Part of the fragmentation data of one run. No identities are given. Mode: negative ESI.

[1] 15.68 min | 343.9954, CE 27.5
strong (>30%): 91.9724 91.9784 273.0167 300.0047 343.9950

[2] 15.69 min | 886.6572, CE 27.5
strong (>30%): 279.2328 339.3273
medium (5-30%): 71.0954 91.9720 91.9774 97.1025 134.0721 168.0439

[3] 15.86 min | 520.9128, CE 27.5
strong (>30%): 91.9213 91.9724 91.9782 102.9218 112.9869 404.2605

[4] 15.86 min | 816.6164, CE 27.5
strong (>30%): 281.2486
medium (5-30%): 91.9754 180.1970 408.1775
weak (<5%): 95.0676

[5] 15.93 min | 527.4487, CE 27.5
strong (>30%): 527.4476
medium (5-30%): 91.9755 170.0596
weak (<5%): 122.1053 138.1594 139.1691 177.9507 219.1199 519.9943

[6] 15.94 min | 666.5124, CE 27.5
strong (>30%): 91.9745 152.9968 241.2171 288.2922
medium (5-30%): 75.0414 196.0345 210.0888 247.0789 377.2106 638.0618

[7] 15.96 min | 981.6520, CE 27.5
strong (>30%): 112.9872
medium (5-30%): 91.9741 785.6541
weak (<5%): 74.9123 115.9368 168.0447 180.9742 285.3521 523.9125 913.6629

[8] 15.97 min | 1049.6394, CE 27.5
strong (>30%): 112.9872
medium (5-30%): 91.9758 180.9748
weak (<5%): 139.1623 247.9544 309.8183 489.0147 745.5882 785.6649

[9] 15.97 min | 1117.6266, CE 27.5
strong (>30%): 112.9871
medium (5-30%): 91.9717 91.9779 180.9742 248.9606
weak (<5%): 82.8721 142.8272 373.4458 423.4219 544.5014 877.2390 877.5871 904.1538

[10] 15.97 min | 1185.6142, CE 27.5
strong (>30%): 112.9871
medium (5-30%): 91.9728 180.9742 248.9606
weak (<5%): 83.0161 168.9565 240.2362 302.8821 309.3061 477.8364 707.9617 789.6467 817.9385 1015.0193

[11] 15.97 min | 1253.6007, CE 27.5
strong (>30%): 91.9738 112.9872 180.9739 248.9602
medium (5-30%): 180.2079 439.4813 531.4387 894.3754 1178.9503

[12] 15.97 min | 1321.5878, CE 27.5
strong (>30%): 112.9872 248.9607
medium (5-30%): 91.9721 91.9781 134.8286 180.9742 182.2235 259.3160 286.1289 463.8019 606.1012 751.5233

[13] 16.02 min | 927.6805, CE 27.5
strong (>30%): 91.9717 91.9779 127.0028 785.6524
medium (5-30%): 70.9945 279.3167 319.1503 616.3052 797.1722

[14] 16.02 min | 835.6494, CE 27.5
strong (>30%): 91.9732 168.0447 785.6549
medium (5-30%): 78.8970 78.9589 561.6452 652.8054 675.0259

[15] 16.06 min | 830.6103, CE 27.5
strong (>30%): 91.9727 91.9779 279.2339 327.2329 520.3779
medium (5-30%): 146.1090 205.8021 283.2396 284.9340 291.8831 354.2253 511.4410

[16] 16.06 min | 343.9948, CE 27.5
strong (>30%): 91.9752 135.0022 200.7877 256.0153 286.3066 300.0059 343.9964

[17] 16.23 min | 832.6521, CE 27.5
strong (>30%): 303.2331
medium (5-30%): 91.9776 191.2395 255.2838 391.4074 546.3958

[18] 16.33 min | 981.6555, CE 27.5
strong (>30%): 91.9741 112.9870
medium (5-30%): 89.0577 307.1681 441.3018 785.6473 870.1714

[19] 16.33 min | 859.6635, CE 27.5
strong (>30%): 61.9883 91.9734
medium (5-30%): 241.9409 357.6809 799.6660

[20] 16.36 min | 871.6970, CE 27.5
strong (>30%): 91.9734 168.0442 811.6693
medium (5-30%): 78.9598 186.0761 515.6064 572.4954

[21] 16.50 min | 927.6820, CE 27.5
strong (>30%): 91.9740 112.9872
medium (5-30%): 70.9059 403.0683 412.3755 520.8408 799.6642

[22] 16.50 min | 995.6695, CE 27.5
strong (>30%): 112.9871
medium (5-30%): 91.9716 91.9779 249.1198

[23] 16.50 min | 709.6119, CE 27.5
strong (>30%): 61.9883
medium (5-30%): 91.9779 110.1131
weak (<5%): 65.0549 66.9784

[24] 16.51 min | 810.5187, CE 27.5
strong (>30%): 91.9723 91.9783 106.9734 118.9054 221.7886 394.8399 580.4224

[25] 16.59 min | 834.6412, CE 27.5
strong (>30%): 91.9724 91.9785 303.2339
medium (5-30%): 60.9286 78.0850 112.0185 129.8647 185.0937 357.2826 371.7125 548.4080

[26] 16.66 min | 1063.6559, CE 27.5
strong (>30%): 112.9872
medium (5-30%): 91.9768 180.9742
weak (<5%): 73.9077 118.1437 160.2097 197.8943 308.9167 329.7260 403.3683 527.8307 691.8745 750.6072 799.6634

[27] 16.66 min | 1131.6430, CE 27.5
strong (>30%): 112.9872
medium (5-30%): 91.9779 180.9742 248.9602
weak (<5%): 967.4991 1127.5231

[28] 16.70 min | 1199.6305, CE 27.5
strong (>30%): 112.9872 248.9601
medium (5-30%): 91.9724 91.9783 180.9744
weak (<5%): 474.0387 543.7328

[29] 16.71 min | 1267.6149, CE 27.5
strong (>30%): 112.9872 248.9612
medium (5-30%): 91.9722 91.9782 180.9740 182.9815 370.4214 591.4834 605.8486 1207.9375

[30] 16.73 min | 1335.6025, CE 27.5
strong (>30%): 112.9871 248.9594
medium (5-30%): 180.9736 316.9489 510.0961 641.7852 952.9020

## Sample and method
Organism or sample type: Mus musculus
MS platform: Thermo Q Exactive Orbitrap
Treatment: dimethyl fumarate
Material: blood plasma
Medium: control diet
Sample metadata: chromatography: Reversed phase; Thermo Acclaim C30 (150 x 2.1mm,3um); sample source: Plasma; diet: ctrl
Title: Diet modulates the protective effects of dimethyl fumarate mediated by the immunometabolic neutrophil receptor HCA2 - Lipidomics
